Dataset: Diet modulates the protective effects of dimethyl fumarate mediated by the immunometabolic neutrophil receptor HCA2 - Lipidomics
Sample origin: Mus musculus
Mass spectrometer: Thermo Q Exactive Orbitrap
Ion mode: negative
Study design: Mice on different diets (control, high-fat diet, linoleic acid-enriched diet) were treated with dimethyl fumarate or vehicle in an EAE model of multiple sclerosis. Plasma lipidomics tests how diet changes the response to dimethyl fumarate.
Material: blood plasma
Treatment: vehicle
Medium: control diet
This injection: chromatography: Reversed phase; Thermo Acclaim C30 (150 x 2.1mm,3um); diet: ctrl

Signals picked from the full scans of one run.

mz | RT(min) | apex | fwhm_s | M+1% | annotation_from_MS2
997.526 | 9.89 | 1.2e6 | 16 | 46 |
908.564 | 9.89 | 1.1e6 | 16 | 56 | C47H84NNaO12P-
810.530 | 9.89 | 8.7e5 | 16 | 53 |
709.554 | 10.00 | 6.0e6 | 16 | 42 |
777.541 | 10.00 | 8.7e5 | 13 | - |
848.546 | 10.05 | 2.6e6 | 16 | 52 |
764.525 | 10.05 | 1.1e6 | 16 | 55 | C43H76NO8P [M-H]-
786.567 | 10.10 | 1.9e6 | 16 | 49 |
816.578 | 10.15 | 2.8e7 | 15 | 50 | PC 35:2, C43H82NO8P [M+HCOO]-
812.583 | 10.15 | 1.2e7 | 19 | 50 |
756.556 | 10.15 | 3.3e6 | 15 | 42 | C42H80NO8P [M-H]-
884.565 | 10.15 | 2.6e6 | 13 | - | C45H84NNaO12P-
752.561 | 10.15 | 1.5e6 | 19 | 45 |
952.552 | 10.15 | 1.3e6 | 13 | - |
880.569 | 10.15 | 9.9e5 | 12 | 54 |
766.540 | 10.15 | 8.0e5 | 19 | 48 |
473.400 | 10.21 | 2.8e7 | 12 | 36 |
838.598 | 10.21 | 9.0e6 | 19 | 53 |
722.514 | 10.21 | 8.8e6 | 12 | 46 | C41H74NO7P [M-H]-
519.406 | 10.21 | 2.6e6 | 10 | - |
842.592 | 10.21 | 2.4e6 | 19 | 51 | C45H84NO8P [M+HCOO]-
790.503 | 10.21 | 1.2e6 | 12 | 46 |
664.329 | 10.21 | 9.7e5 | 12 | 49 |
906.585 | 10.21 | 8.2e5 | 15 | 55 |
748.530 | 10.27 | 4.5e6 | 30 | 50 | C43H75NO7P-
752.525 | 10.27 | 8.6e5 | 14 | 45 | C42H76NO8P [M-H]-
946.580 | 10.31 | 1.0e7 | 18 | 55 | C50H86NNaO12P-
1014.567 | 10.31 | 2.7e6 | 18 | 60 |
904.607 | 10.31 | 2.2e6 | 18 | 49 |
1082.555 | 10.31 | 1.1e6 | 14 | 59 |
1650.175 | 10.31 | 9.2e5 | 14 | 85 |
868.565 | 10.31 | 8.5e5 | 14 | 46 |
878.593 | 10.38 | 1.7e8 | 14 | 55 | PC 40:6, C48H84NO8P [M+HCOO]-
887.565 | 10.38 | 1.3e7 | 18 | 52 |
818.571 | 10.38 | 1.3e7 | 14 | 49 |
1712.184 | 10.38 | 8.1e6 | 14 | 111 |
715.576 | 10.38 | 3.2e6 | 18 | 41 |
1780.170 | 10.38 | 3.1e6 | 14 | 101 |
892.607 | 10.38 | 1.7e6 | 14 | 64 | C50H87NO10P-
1609.192 | 10.38 | 1.2e6 | 12 | 100 |
1680.138 | 10.38 | 1.1e6 | 12 | 103 |
1721.158 | 10.38 | 1.0e6 | 10 | - |
922.618 | 10.38 | 1.0e6 | 14 | 64 |
773.535 | 10.38 | 9.1e5 | 18 | 72 | PG 36:2, C42H79O10P [M-H]-
778.561 | 10.44 | 4.3e7 | 15 | 45 |
775.598 | 10.44 | 1.2e7 | 15 | 46 | SM 36:1;O2, C41H83N2O6P [M+HCOO]-
718.540 | 10.44 | 7.0e6 | 15 | 42 | C39H77NO8P-
788.582 | 10.44 | 3.6e6 | 18 | 46 |
1612.149 | 10.44 | 3.0e6 | 12 | 96 |
1452.857 | 10.44 | 2.4e6 | 15 | 84 |
846.548 | 10.44 | 1.6e6 | 15 | 44 |
582.510 | 10.44 | 1.2e6 | 15 | 42 |
911.566 | 10.44 | 7.8e5 | 15 | - | PI 40:5, C49H85O13P [M-H]-
824.544 | 10.51 | 1.0e7 | 14 | 48 |
1638.166 | 10.51 | 4.7e6 | 18 | 103 |
1538.135 | 10.51 | 3.2e6 | 18 | 89 |
1706.156 | 10.51 | 1.4e6 | 14 | 102 |
1606.121 | 10.51 | 8.4e5 | 10 | 83 |
1426.841 | 10.56 | 2.7e6 | 14 | 82 |
698.513 | 10.56 | 2.3e6 | 14 | 41 | C39H74NO7P [M-H]-
2298.709 | 10.56 | 8.7e5 | 14 | - |
2397.732 | 10.56 | 8.4e5 | 14 | 163 |
804.577 | 10.61 | 3.6e8 | 21 | 48 |
744.555 | 10.61 | 5.0e7 | 21 | 45 |
1564.152 | 10.61 | 3.3e7 | 13 | 95 |
872.564 | 10.61 | 9.9e6 | 21 | 49 |
1632.137 | 10.61 | 6.1e6 | 13 | 97 |
2323.719 | 10.61 | 5.5e6 | 13 | 145 |
818.594 | 10.61 | 3.0e6 | 17 | 48 |
724.529 | 10.61 | 2.6e6 | 17 | 49 | C41H76NO7P [M-H]-
2391.705 | 10.61 | 2.1e6 | 13 | 147 |
848.602 | 10.61 | 2.1e6 | 21 | 52 |
1700.126 | 10.61 | 1.7e6 | 17 | 97 |
745.503 | 10.61 | 9.3e5 | 17 | 48 |
1590.166 | 10.68 | 3.8e6 | 14 | 98 |
899.566 | 10.68 | 1.7e6 | 14 | 45 | PI 39:4, C48H85O13P [M-H]-
940.551 | 10.68 | 1.5e6 | 21 | 55 |
1659.156 | 10.68 | 1.0e6 | 14 | 62 |
2351.738 | 10.68 | 8.3e5 | 10 | 53 |
1478.872 | 10.73 | 5.9e6 | 14 | 88 |
827.628 | 10.73 | 1.5e6 | 10 | 53 |
2373.735 | 10.73 | 9.3e5 | 11 | 102 |
1614.166 | 10.79 | 1.1e7 | 13 | 92 |
790.540 | 10.79 | 9.4e6 | 17 | 52 | PE 40:6, C45H78NO8P [M-H]-
2423.748 | 10.79 | 2.4e6 | 14 | 121 |
1682.155 | 10.79 | 1.6e6 | 21 | 89 |
854.593 | 10.85 | 4.7e8 | 17 | 52 | PC 38:4, C46H84NO8P [M+HCOO]-
1664.184 | 10.85 | 4.5e7 | 17 | 103 |
794.571 | 10.85 | 4.4e7 | 17 | 48 |
2473.763 | 10.85 | 6.9e6 | 13 | 140 |
868.606 | 10.85 | 4.5e6 | 17 | 59 | C47H86NO8P [M+HCOO]-
800.546 | 10.85 | 4.1e6 | 17 | 55 |
898.618 | 10.85 | 2.6e6 | 17 | 58 |
844.564 | 10.85 | 1.3e6 | 20 | 60 |
1601.133 | 10.85 | 1.1e6 | 14 | - |
2449.762 | 10.85 | 1.0e6 | 17 | 158 |
801.611 | 10.85 | 9.0e5 | 17 | 58 | C43H85N2O6P [M+HCOO]-
2491.738 | 10.85 | 8.0e5 | 17 | 97 |
922.579 | 10.89 | 1.2e7 | 20 | 58 | C48H86NNaO12P-
1732.170 | 10.89 | 5.5e6 | 20 | 104 |
2541.750 | 10.89 | 1.8e6 | 16 | 145 |
1690.197 | 10.89 | 1.4e6 | 20 | 105 |
880.606 | 10.96 | 1.1e7 | 19 | 55 |
832.551 | 10.96 | 4.0e6 | 9 | 56 |
1452.856 | 11.00 | 1.2e6 | 23 | 106 |
913.581 | 11.00 | 1.2e6 | 13 | - | PI 40:4, C49H87O13P [M-H]-
748.530 | 11.00 | 8.3e5 | 13 | - | C43H76NO7P [M-H]-
1640.182 | 11.07 | 9.7e6 | 17 | 106 |
887.565 | 11.07 | 3.5e6 | 13 | 51 | PI 38:3, C47H85O13P [M-H]-
853.645 | 11.07 | 2.1e6 | 13 | - |
716.523 | 11.07 | 1.5e6 | 21 | 49 | PE 34:1, C39H76NO8P [M-H]-
1708.172 | 11.07 | 1.2e6 | 27 | 111 |
2494.750 | 11.07 | 1.1e6 | 13 | 85 |
830.659 | 11.11 | 2.5e6 | 15 | - |
2425.765 | 11.11 | 2.2e6 | 14 | 161 |
830.699 | 11.11 | 1.5e6 | 15 | - |
1590.168 | 11.11 | 1.3e6 | 17 | 92 |
2429.784 | 11.11 | 9.6e5 | 17 | - |
1630.199 | 11.11 | 9.4e5 | 15 | 83 |
830.593 | 11.18 | 6.1e8 | 19 | 50 | PC 36:2, C44H84NO8P [M+HCOO]-
1616.183 | 11.18 | 7.5e7 | 17 | 100 |
770.571 | 11.18 | 6.8e7 | 19 | 47 |
2401.765 | 11.18 | 1.2e7 | 17 | 156 |
1684.171 | 11.18 | 7.0e6 | 25 | 95 |
844.607 | 11.18 | 6.2e6 | 19 | 54 | PC 36:2, C44H84NO8P [M+CH3COO]-
874.617 | 11.18 | 3.2e6 | 19 | 57 |
2469.751 | 11.18 | 2.7e6 | 18 | 129 |
820.563 | 11.18 | 1.7e6 | 21 | 49 |
771.517 | 11.18 | 9.6e5 | 26 | 49 |
898.580 | 11.23 | 1.3e7 | 32 | 49 |
766.540 | 11.33 | 4.2e7 | 14 | 48 |
1552.131 | 11.33 | 5.2e6 | 11 | 97 |
1752.158 | 11.33 | 1.9e6 | 21 | 98 |
862.596 | 11.33 | 1.7e6 | 17 | 48 | C49H85NO9P-
2337.714 | 11.33 | 1.0e6 | 11 | 150 |
2406.704 | 11.33 | 8.9e5 | 8 | 72 |
2537.735 | 11.33 | 7.8e5 | 21 | 146 |
834.566 | 11.37 | 2.6e6 | 15 | 56 |
834.527 | 11.37 | 2.6e6 | 14 | 47 |
863.565 | 11.37 | 2.5e6 | 15 | 60 | PI 36:1, C45H85O13P [M-H]-
1620.113 | 11.37 | 1.2e6 | 11 | 115 |
1466.873 | 11.42 | 1.7e6 | 15 | 86 |
808.552 | 11.47 | 3.6e6 | 15 | 53 |
966.568 | 11.47 | 3.4e6 | 23 | 51 |
1034.556 | 11.47 | 1.8e6 | 21 | 57 |
892.609 | 11.47 | 1.3e6 | 18 | 59 |
471.385 | 11.53 | 1.5e6 | 12 | 31 |
1498.901 | 11.53 | 1.1e6 | 15 | 87 |
1102.543 | 11.53 | 9.8e5 | 18 | 56 |
840.614 | 11.62 | 1.4e6 | 19 | 53 |
1440.859 | 11.62 | 1.2e6 | 19 | 74 |
742.541 | 11.67 | 2.1e7 | 13 | 47 |
810.529 | 11.67 | 2.8e6 | 13 | 47 |
750.546 | 11.67 | 1.2e6 | 16 | 51 |
878.516 | 11.67 | 1.1e6 | 15 | 47 |
906.624 | 11.67 | 9.3e5 | 16 | 55 |
880.608 | 11.71 | 9.0e6 | 17 | 56 |
818.594 | 11.71 | 4.9e6 | 20 | 49 |
948.596 | 11.71 | 9.3e5 | 17 | 59 |
856.609 | 11.78 | 7.1e7 | 17 | 52 | PC 38:3, C46H86NO8P [M+HCOO]-
924.596 | 11.78 | 6.8e6 | 20 | 54 |
796.587 | 11.78 | 5.9e6 | 17 | 49 | C45H84NO8P [M-H]-
992.584 | 11.78 | 2.7e6 | 23 | 56 |
1668.216 | 11.78 | 2.3e6 | 14 | 98 |
864.613 | 11.78 | 2.3e6 | 20 | 57 |
1736.203 | 11.78 | 1.4e6 | 17 | 87 |
1804.189 | 11.78 | 9.2e5 | 17 | 103 |
774.546 | 11.84 | 1.7e7 | 14 | 51 |
842.534 | 11.84 | 2.0e6 | 14 | 53 |
1060.572 | 11.84 | 1.4e6 | 26 | 50 |
784.552 | 11.84 | 1.1e6 | 17 | 49 |
1586.151 | 11.84 | 8.8e5 | 14 | 102 |
810.567 | 11.90 | 1.8e6 | 16 | 52 |
838.599 | 11.90 | 1.6e6 | 19 | 52 |
764.584 | 11.95 | 2.5e6 | 21 | 46 |
790.600 | 12.00 | 4.9e6 | 24 | 49 |
868.610 | 12.05 | 3.8e6 | 17 | 53 | PC 39:4, C47H86NO8P [M+HCOO]-
700.532 | 12.19 | 9.9e5 | 17 | 44 | C39H76NO7P [M-H]-
776.563 | 12.23 | 1.1e7 | 15 | 49 |
844.551 | 12.23 | 2.2e6 | 15 | 51 |
768.558 | 12.23 | 1.4e6 | 14 | 50 | PE 38:3, C43H80NO8P [M-H]-
912.539 | 12.23 | 1.1e6 | 15 | 53 |
980.527 | 12.23 | 8.7e5 | 15 | 48 |
786.568 | 12.34 | 1.1e6 | 19 | 47 |
802.563 | 12.39 | 1.1e6 | 16 | 44 |
1480.893 | 12.45 | 4.1e7 | 16 | 83 |
750.547 | 12.45 | 1.7e7 | 16 | 47 | C43H78NO7P [M-H]-
844.610 | 12.45 | 1.1e7 | 19 | 52 | PC 37:2, C45H86NO8P [M+HCOO]-
1548.879 | 12.45 | 4.3e6 | 16 | 91 |
882.626 | 12.45 | 3.8e6 | 16 | 52 |
840.615 | 12.45 | 3.8e6 | 19 | 50 | C46H86NO7P [M+HCOO]-
818.535 | 12.45 | 2.6e6 | 16 | 49 |
1481.394 | 12.45 | 2.0e6 | 13 | 54 |
1616.866 | 12.45 | 1.3e6 | 19 | 97 |
912.598 | 12.45 | 1.1e6 | 22 | 55 | C47H88NNaO12P-
784.589 | 12.45 | 9.2e5 | 19 | 44 |
1549.381 | 12.45 | 8.3e5 | 13 | 60 |
829.647 | 12.64 | 3.7e6 | 19 | 51 | C46H90N2O8P-
1454.877 | 12.69 | 2.5e7 | 13 | 81 |
1522.863 | 12.69 | 2.9e6 | 13 | 88 |
1590.850 | 12.69 | 1.0e6 | 13 | 93 |
610.543 | 12.69 | 8.4e5 | 13 | 37 |
806.594 | 12.75 | 1.4e7 | 16 | 47 |
803.630 | 12.75 | 3.8e6 | 16 | 50 | SM 38:1;O2, C43H87N2O6P [M+HCOO]-
746.572 | 12.75 | 1.6e6 | 16 | 48 |
874.581 | 12.75 | 1.3e6 | 16 | 58 |
743.608 | 12.75 | 7.9e5 | 16 | 47 |
726.546 | 12.82 | 5.0e6 | 17 | 49 | C41H78NO7P [M-H]-
816.615 | 12.82 | 2.7e6 | 20 | 49 | C44H86NO7P [M+HCOO]-
752.561 | 12.87 | 8.7e6 | 16 | 51 |
820.549 | 12.87 | 9.6e5 | 13 | 52 |
832.609 | 12.91 | 8.5e7 | 22 | 51 |
772.587 | 12.91 | 8.6e6 | 22 | 49 | C43H84NO8P [M-H]-
900.596 | 12.91 | 7.3e6 | 22 | 52 |
1620.214 | 12.91 | 2.8e6 | 15 | 106 |
1688.203 | 12.91 | 1.7e6 | 15 | 103 |
1756.189 | 12.91 | 1.1e6 | 18 | 93 |
855.660 | 12.97 | 3.3e7 | 18 | 53 | SM 42:3;O2, C47H91N2O6P [M+HCOO]-
923.649 | 12.97 | 4.3e6 | 21 | 52 | C49H93N2NaO10P-
795.639 | 12.97 | 3.9e6 | 18 | 52 |
968.583 | 12.97 | 3.0e6 | 28 | 52 |
1643.269 | 12.97 | 1.9e6 | 15 | 114 |
778.577 | 12.97 | 1.3e6 | 18 | 50 |
1711.256 | 12.97 | 1.3e6 | 18 | 112 |
971.663 | 12.97 | 8.7e5 | 15 | 57 |
1779.243 | 12.97 | 7.8e5 | 18 | 115 |
1036.571 | 13.01 | 1.6e6 | 30 | 57 |
991.636 | 13.01 | 1.6e6 | 21 | 55 |
1059.623 | 13.01 | 8.6e5 | 21 | 53 |
1104.558 | 13.07 | 8.2e5 | 30 | 62 |
1480.891 | 13.17 | 1.0e6 | 14 | 81 |
826.645 | 13.17 | 8.8e5 | 14 | 50 |
860.583 | 13.22 | 1.2e6 | 17 | 54 |
858.626 | 13.26 | 5.1e6 | 20 | 51 | PC 38:2, C46H88NO8P [M+HCOO]-
728.563 | 13.26 | 4.4e6 | 14 | 45 |
796.550 | 13.26 | 8.2e5 | 17 | 46 |
829.648 | 13.31 | 4.3e6 | 16 | 51 | SM 40:2;O2, C45H89N2O6P [M+HCOO]-
882.626 | 13.31 | 1.5e6 | 20 | 56 |
800.629 | 13.31 | 1.4e6 | 14 | 53 |
754.623 | 13.31 | 1.0e6 | 14 | 46 |
897.635 | 13.31 | 8.3e5 | 16 | 51 |
744.559 | 13.40 | 1.6e6 | 16 | 46 |
852.662 | 13.49 | 2.8e6 | 14 | 55 | C49H90NO10-
806.656 | 13.49 | 1.3e6 | 12 | 50 | C48H89NO8 [M-H]-
862.601 | 13.70 | 1.0e6 | 18 | 55 |
836.585 | 13.83 | 1.4e6 | 15 | 52 |
890.632 | 13.83 | 8.8e5 | 19 | 53 |
911.651 | 13.83 | 8.6e5 | 19 | 55 |
826.645 | 13.83 | 8.0e5 | 13 | 54 |
1468.894 | 13.87 | 1.4e7 | 15 | 82 |
843.664 | 13.87 | 4.6e6 | 17 | 51 | SM 41:2;O2, C46H91N2O6P [M+HCOO]-
1536.880 | 13.87 | 2.1e6 | 15 | 86 |
1604.867 | 13.87 | 8.5e5 | 15 | 95 |
842.676 | 13.91 | 2.8e6 | 12 | - |
888.682 | 13.91 | 1.6e6 | 12 | 56 |
778.579 | 14.01 | 1.4e6 | 15 | 48 |
816.660 | 14.09 | 1.2e6 | 12 | - |
817.648 | 14.12 | 1.2e6 | 18 | 45 | SM 39:1;O2, C44H89N2O6P [M+HCOO]-
802.579 | 14.20 | 5.9e6 | 12 | 52 | C47H82NO7P [M-H]-
870.566 | 14.20 | 1.2e6 | 12 | 57 |
846.626 | 14.20 | 8.8e5 | 20 | 52 |
838.600 | 14.29 | 1.6e6 | 13 | 51 |
892.647 | 14.29 | 1.3e6 | 22 | 57 |
872.686 | 14.36 | 8.6e5 | 13 | 54 |
529.464 | 14.43 | 1.7e7 | 10 | 38 |
780.594 | 14.43 | 3.2e6 | 12 | 52 |
665.366 | 14.43 | 1.4e6 | 10 | 38 |
675.395 | 14.43 | 1.2e6 | 10 | 42 |
866.631 | 14.43 | 8.7e5 | 17 | 55 |
843.662 | 14.52 | 3.3e6 | 20 | 52 | SM 41:2;O2, C46H91N2O6P [M+HCOO]-
846.670 | 14.52 | 1.2e6 | 14 | 49 |
800.664 | 14.52 | 8.3e5 | 14 | 53 |
728.562 | 14.57 | 9.3e5 | 17 | 45 |
804.593 | 14.62 | 7.0e6 | 14 | 51 | C47H84NO7P [M-H]-
872.581 | 14.62 | 1.6e6 | 12 | 52 |
814.599 | 14.62 | 8.9e5 | 17 | 52 |
940.569 | 14.62 | 8.1e5 | 12 | 57 |
778.576 | 14.75 | 8.7e6 | 14 | 50 | C45H82NO7P [M-H]-
1129.625 | 14.75 | 1.4e6 | 26 | 56 |
846.564 | 14.75 | 1.2e6 | 11 | 58 |
1197.612 | 14.75 | 9.5e5 | 26 | - |
868.643 | 14.81 | 2.4e6 | 18 | 56 |
1806.323 | 14.81 | 2.1e6 | 15 | 117 |
1874.310 | 14.81 | 1.2e6 | 18 | 114 |
2484.017 | 14.81 | 1.2e6 | 13 | 72 |
847.646 | 14.81 | 1.1e6 | 18 | 48 |
857.762 | 14.81 | 1.0e6 | 15 | 54 |
1003.605 | 14.81 | 8.8e5 | 15 | 49 |
1942.296 | 14.81 | 8.3e5 | 18 | 99 |
857.676 | 14.85 | 1.5e8 | 15 | 54 | SM 42:2;O2, C47H93N2O6P [M+HCOO]-
1482.904 | 14.85 | 2.5e7 | 15 | 84 |
797.653 | 14.85 | 1.9e7 | 15 | 51 |
925.663 | 14.85 | 1.8e7 | 18 | 55 | C49H95N2NaO10P-
1670.351 | 14.85 | 7.5e6 | 15 | 98 |
993.651 | 14.85 | 5.4e6 | 23 | 59 |
1738.337 | 14.85 | 4.1e6 | 15 | 105 |
1550.891 | 14.85 | 1.9e6 | 15 | 73 |
871.692 | 14.85 | 1.7e6 | 15 | 52 | C49H96N2O8P-
1170.289 | 14.85 | 1.0e6 | 9 | 128 |
901.702 | 14.85 | 1.0e6 | 15 | 41 |
939.678 | 14.85 | 8.4e5 | 18 | 61 | C50H97N2NaO10P-
1061.638 | 14.90 | 2.6e6 | 23 | 56 |
730.576 | 14.90 | 2.3e6 | 15 | 46 | C41H82NO7P [M-H]-
840.658 | 14.90 | 9.1e5 | 12 | 55 |
860.639 | 15.01 | 1.8e6 | 25 | 54 |
834.624 | 15.05 | 3.5e6 | 19 | 50 | PC 36:0, C44H88NO8P [M+HCOO]-
638.574 | 15.05 | 8.4e5 | 11 | 46 |
831.661 | 15.11 | 3.4e7 | 18 | 52 |
780.592 | 15.11 | 1.2e7 | 15 | 51 | C45H83NO7P-
899.649 | 15.11 | 5.4e6 | 18 | 56 |
771.639 | 15.11 | 5.0e6 | 18 | 47 |
967.636 | 15.11 | 2.4e6 | 18 | 55 |
754.577 | 15.11 | 2.2e6 | 15 | 46 | C43H81NO7P-
1035.623 | 15.11 | 1.5e6 | 21 | 60 |
1103.611 | 15.11 | 9.2e5 | 21 | 56 |
830.674 | 15.11 | 8.8e5 | 15 | - |
916.568 | 15.11 | 8.3e5 | 12 | 56 |
848.580 | 15.16 | 2.0e6 | 15 | 49 |
854.675 | 15.22 | 2.3e7 | 14 | 55 | C49H92NO10-
808.669 | 15.22 | 9.9e6 | 14 | 55 | C48H91NO8 [M-H]-
844.645 | 15.22 | 3.7e6 | 18 | 52 |
922.662 | 15.22 | 2.9e6 | 14 | 55 |
690.605 | 15.22 | 2.7e6 | 12 | 46 |
644.600 | 15.22 | 1.8e6 | 12 | 45 |
898.701 | 15.22 | 1.4e6 | 14 | 61 |
527.448 | 15.26 | 2.0e6 | 11 | 36 |
871.663 | 15.26 | 1.5e6 | 14 | 49 |
828.660 | 15.40 | 1.3e7 | 11 | 52 |
782.654 | 15.40 | 6.9e6 | 11 | 52 | C46H88NO8-
756.594 | 15.40 | 5.7e6 | 14 | 49 | C43H84NO7P [M-H]-
818.632 | 15.40 | 2.0e6 | 11 | 51 |
896.647 | 15.40 | 1.8e6 | 11 | 52 |
824.582 | 15.40 | 1.2e6 | 14 | 46 |
872.687 | 15.40 | 8.9e5 | 9 | 54 |
859.690 | 15.57 | 2.4e6 | 18 | 52 |
527.448 | 15.62 | 4.0e7 | 12 | 38 |
1496.923 | 15.68 | 9.1e5 | 11 | 87 |
664.628 | 15.74 | 1.3e6 | 13 | 45 |
710.634 | 15.74 | 9.6e5 | 13 | 48 | C43H84NO6-
871.696 | 15.78 | 1.4e6 | 16 | 55 |
638.611 | 15.91 | 2.0e6 | 11 | 42 |
684.617 | 15.91 | 1.5e6 | 13 | 44 | C41H82NO6-
844.690 | 15.96 | 1.3e6 | 12 | - |
890.697 | 15.96 | 8.3e5 | 11 | 56 |
845.678 | 16.02 | 2.1e7 | 14 | 52 | SM 41:1;O2, C46H93N2O6P [M+HCOO]-
913.666 | 16.02 | 4.4e6 | 14 | 51 |
785.655 | 16.02 | 2.7e6 | 14 | 51 |
981.653 | 16.02 | 2.3e6 | 14 | 53 |
1049.641 | 16.02 | 1.5e6 | 14 | 52 |
1117.628 | 16.02 | 1.2e6 | 14 | 51 |
1185.616 | 16.02 | 8.1e5 | 16 | 62 |
808.626 | 16.20 | 2.0e6 | 11 | 55 |
842.676 | 16.23 | 6.8e6 | 12 | 54 | C48H92NO10-
796.670 | 16.23 | 3.3e6 | 10 | 50 | C47H91NO8 [M-H]-
910.663 | 16.23 | 1.0e6 | 12 | 59 | C49H91F3NO10-
832.650 | 16.23 | 9.4e5 | 10 | 47 |
806.609 | 16.44 | 8.3e5 | 11 | 51 |
692.622 | 16.52 | 1.2e7 | 11 | 48 | C43H82NO5-
646.616 | 16.52 | 7.3e6 | 11 | 47 | C42H80NO3-
682.593 | 16.52 | 3.4e6 | 11 | 46 |
709.612 | 16.52 | 2.9e6 | 11 | 47 |
758.609 | 16.52 | 2.3e6 | 13 | 48 |
652.626 | 16.66 | 2.5e6 | 12 | 47 |
698.632 | 16.66 | 1.9e6 | 12 | 48 | C42H84NO6-
666.605 | 16.70 | 6.7e6 | 12 | 46 | C41H80NO5-
620.599 | 16.70 | 4.0e6 | 12 | 42 |
808.624 | 16.70 | 1.3e6 | 12 | 55 |
656.576 | 16.70 | 1.0e6 | 12 | 45 |
859.692 | 16.76 | 3.8e7 | 15 | 55 | SM 42:1;O2, C47H95N2O6P [M+HCOO]-
927.680 | 16.76 | 8.2e6 | 15 | 56 |
799.670 | 16.76 | 4.6e6 | 15 | 49 |
995.667 | 16.76 | 3.9e6 | 15 | 57 |
1063.655 | 16.76 | 2.6e6 | 15 | 58 |
1131.641 | 16.76 | 1.9e6 | 15 | 58 |
1199.629 | 16.76 | 1.3e6 | 16 | 53 |
1267.615 | 16.81 | 8.5e5 | 18 | 66 |
856.691 | 16.90 | 1.1e7 | 10 | 56 |
810.684 | 16.90 | 5.0e6 | 10 | 52 |
924.678 | 16.92 | 1.8e6 | 10 | 57 |
846.661 | 16.92 | 1.5e6 | 10 | 55 |
873.678 | 16.92 | 1.0e6 | 12 | 52 |
784.624 | 16.92 | 8.7e5 | 10 | 47 |
694.638 | 16.99 | 9.1e5 | 9 | 51 |
666.643 | 17.33 | 2.2e6 | 11 | 50 | C42H85NO4 [M-H]-
712.648 | 17.33 | 1.9e6 | 8 | 49 | C43H86NO6-
680.622 | 17.35 | 5.3e6 | 10 | 47 |
634.616 | 17.35 | 3.1e6 | 10 | 46 | C41H81NO3 [M-H]-
697.612 | 17.35 | 1.5e6 | 10 | 47 |
670.594 | 17.35 | 1.5e6 | 10 | 48 |
873.712 | 17.47 | 9.8e5 | 16 | 55 |
694.637 | 17.97 | 1.2e7 | 11 | 48 |
648.631 | 17.97 | 6.6e6 | 11 | 48 |
684.609 | 17.97 | 3.4e6 | 11 | 44 |
711.627 | 17.97 | 2.7e6 | 11 | 50 |
696.655 | 18.31 | 8.5e5 | 11 | 47 |
794.626 | 18.39 | 1.1e6 | 12 | 62 |
708.655 | 18.51 | 1.0e6 | 9 | 49 |
988.779 | 18.51 | 7.8e5 | 14 | 65 |
520.911 | 19.47 | 9.3e5 | 57 | - |
588.899 | 19.66 | 1.1e6 | 54 | - |
